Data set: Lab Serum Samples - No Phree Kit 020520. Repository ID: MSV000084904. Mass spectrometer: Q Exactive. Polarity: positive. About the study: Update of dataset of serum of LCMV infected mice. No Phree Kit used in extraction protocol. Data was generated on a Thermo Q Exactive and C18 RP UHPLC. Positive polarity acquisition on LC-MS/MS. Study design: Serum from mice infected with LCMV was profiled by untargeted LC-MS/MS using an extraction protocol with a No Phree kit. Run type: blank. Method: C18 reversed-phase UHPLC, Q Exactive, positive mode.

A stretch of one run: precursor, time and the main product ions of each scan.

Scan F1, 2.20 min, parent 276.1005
>25%: 168.991	253.085	184.986	276.100	175.001
5-25%: 170.970	235.131	84.960	230.959	193.874	114.903	128.160

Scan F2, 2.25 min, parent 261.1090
>25%: 261.109
5-25%: 84.960	143.036	149.023
<5%: 92.910	81.902	50.965

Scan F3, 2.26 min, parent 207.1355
>25%: 115.964	133.975
5-25%: 84.960	207.137	184.001	165.113	143.997	165.991
<5%: 116.973	102.970	148.087	156.991	124.087	166.098

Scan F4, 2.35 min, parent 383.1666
>25%: 383.166	165.000	227.053	281.104	166.979	184.073
5-25%: 225.020	183.982	280.845	146.989	191.002	165.970	196.202	80.930

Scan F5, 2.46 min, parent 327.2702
>25%: 95.016
5-25%: 327.271	77.006	113.027	69.071
<5%: 57.071	146.987	263.891	224.091	81.070	97.102	55.061

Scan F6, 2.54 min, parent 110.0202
>25%: 87.005
5-25%: 88.005	97.010	96.010	77.999
<5%: 72.938	90.948

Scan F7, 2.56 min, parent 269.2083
>25%: 269.209
5-25%: 57.071	69.071	109.101	95.086	83.086	251.199	121.102	71.086	127.112	97.102	81.070	63.062	57.964

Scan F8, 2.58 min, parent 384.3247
>25%: 184.073	264.269
5-25%: 86.097	125.001	324.327	197.132	57.071	303.801	183.864	129.023	102.048	148.095

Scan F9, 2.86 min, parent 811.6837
>25%: 184.073	264.268
5-25%: 265.272	86.097	146.982	282.277	185.076
<5%: 252.269	283.284	125.000	805.681	317.729	186.782	201.849

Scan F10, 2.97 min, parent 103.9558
>25%: 62.930
5-25%: 60.081

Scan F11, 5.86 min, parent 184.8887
>25%: 86.097	125.000
5-25%: 184.889	60.082	87.100	71.074
<5%: 98.984	156.975	120.965	69.071	121.966	104.107	179.954	178.958

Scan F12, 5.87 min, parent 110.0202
>25%: 87.005	88.005
5-25%: 97.010	77.999	96.010
<5%: 72.938	86.007	68.943	90.948

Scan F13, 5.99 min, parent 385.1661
>25%: 189.006	184.073	385.166	264.268	140.984	174.990	169.016	143.000
5-25%: 177.021	211.026	167.000	185.011	155.000	170.996

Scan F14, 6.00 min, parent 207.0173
>25%: 115.964	133.975
5-25%: 184.001	165.991	116.972
<5%: 156.990

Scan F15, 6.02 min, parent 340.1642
>25%: 191.001	176.985	205.017	187.006	227.037
5-25%: 340.165	172.991	159.011	201.022	241.054	171.011	192.003	132.996	189.005

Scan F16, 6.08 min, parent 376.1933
>25%: 335.167
5-25%: 333.151	336.169	334.172	331.136
<5%: 255.068	351.161

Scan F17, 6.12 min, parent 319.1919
>25%: 319.194	272.854
5-25%: 244.860	254.845	273.858	56.966	226.850	166.084
<5%: 87.866	112.011

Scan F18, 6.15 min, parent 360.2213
>25%: 319.194	337.205
5-25%: 338.208	320.197	232.928	56.966	84.960
<5%: 308.805	250.939	183.149	71.000

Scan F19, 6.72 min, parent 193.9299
>25%: 135.044	188.924	193.930	170.973	58.066	170.914	111.969
5-25%: 129.979	51.941	142.978	164.985	141.971	102.948	84.960

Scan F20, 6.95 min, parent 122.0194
>25%: 122.019
5-25%: 97.008
<5%: 99.004	62.930	78.998	72.938	116.966	104.009	60.987	120.024	80.931	90.948	100.025	80.946

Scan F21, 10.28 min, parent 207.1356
>25%: 115.964	133.975	84.960
5-25%: 184.002	143.997	165.991	165.113	207.138	102.971
<5%: 116.973	125.987	156.990	148.087	166.097

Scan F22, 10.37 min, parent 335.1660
>25%: 335.168	333.152
5-25%: 184.073	331.135	123.041	79.064	159.878	256.844
<5%: 72.056

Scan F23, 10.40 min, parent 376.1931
>25%: 335.167
5-25%: 333.152	336.169	331.136
<5%: 334.169	353.177	351.162	184.074

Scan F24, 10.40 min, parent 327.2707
>25%: 95.016	327.271
5-25%: 77.006	95.086
<5%: 251.941	57.071

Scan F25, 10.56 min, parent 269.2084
>25%: 269.209
5-25%: 81.070	109.101	155.143	223.205	95.086	251.201	85.102	250.078	123.117	71.086	69.071

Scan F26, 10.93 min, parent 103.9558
>25%: 62.930
5-25%: 63.011	60.081	64.019
<5%: 55.019	103.956	53.998

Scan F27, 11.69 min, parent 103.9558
>25%: 62.930
5-25%: 63.011	64.019	60.082	77.027	81.022
<5%: 53.998	93.097

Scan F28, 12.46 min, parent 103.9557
>25%: 62.930
5-25%: 63.011	64.019
<5%: 60.081	81.021	53.998	77.026	75.100

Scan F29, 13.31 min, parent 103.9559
>25%: 62.930
5-25%: 63.011	64.019
<5%: 53.998	75.100	81.021	60.082	77.027	55.019

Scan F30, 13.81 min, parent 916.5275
>25%: 146.982	86.097
5-25%: 597.491	695.296	189.779	141.130	574.451	95.086	57.071
